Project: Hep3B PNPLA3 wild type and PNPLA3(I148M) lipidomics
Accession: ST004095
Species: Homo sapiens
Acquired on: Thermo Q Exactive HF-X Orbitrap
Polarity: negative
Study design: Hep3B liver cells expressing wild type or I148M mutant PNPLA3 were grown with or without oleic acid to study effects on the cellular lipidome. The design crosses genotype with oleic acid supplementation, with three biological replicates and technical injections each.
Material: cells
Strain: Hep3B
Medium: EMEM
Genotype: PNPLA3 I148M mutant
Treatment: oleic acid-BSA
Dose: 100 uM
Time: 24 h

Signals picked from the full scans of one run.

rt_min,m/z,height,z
14.25,847.605,2.4e5,-
14.25,866.629,1.4e5,-
14.25,934.655,9.9e4,1
14.25,673.481,8.5e4,1
14.25,870.603,7.5e4,-
14.25,280.983,6.3e4,-
14.25,1104.556,5.6e4,-
14.25,626.528,4.6e4,-
14.25,802.597,4.4e4,-
14.25,828.515,3.8e4,-
14.27,826.640,2.0e5,1
14.27,871.615,1.8e5,-
14.27,757.558,1.6e5,-
14.27,1098.541,7.9e4,1
14.27,881.533,6.7e4,-
14.27,984.556,5.9e4,-
14.27,1166.524,4.0e4,-
14.28,836.619,1.8e5,-
14.28,946.586,1.1e5,1
14.28,834.064,4.8e4,-
14.28,239.092,4.5e4,-
14.30,962.566,2.8e5,-
14.30,1036.570,1.5e5,1
14.30,884.628,1.2e5,-
14.30,1688.200,1.1e5,1
14.30,889.578,9.5e4,-
14.30,833.175,7.4e4,-
14.30,942.502,6.0e4,-
14.30,918.644,5.4e4,-
14.30,211.097,5.3e4,-
14.30,667.513,5.1e4,-
14.30,208.403,5.1e4,-
14.31,1620.213,2.3e5,1
14.31,1030.553,1.1e5,-
14.31,917.572,7.6e4,-
14.31,511.473,5.5e4,-
14.31,208.408,4.6e4,-
14.32,965.642,9.1e4,-
14.32,440.419,6.9e4,-
14.32,496.482,4.5e4,-
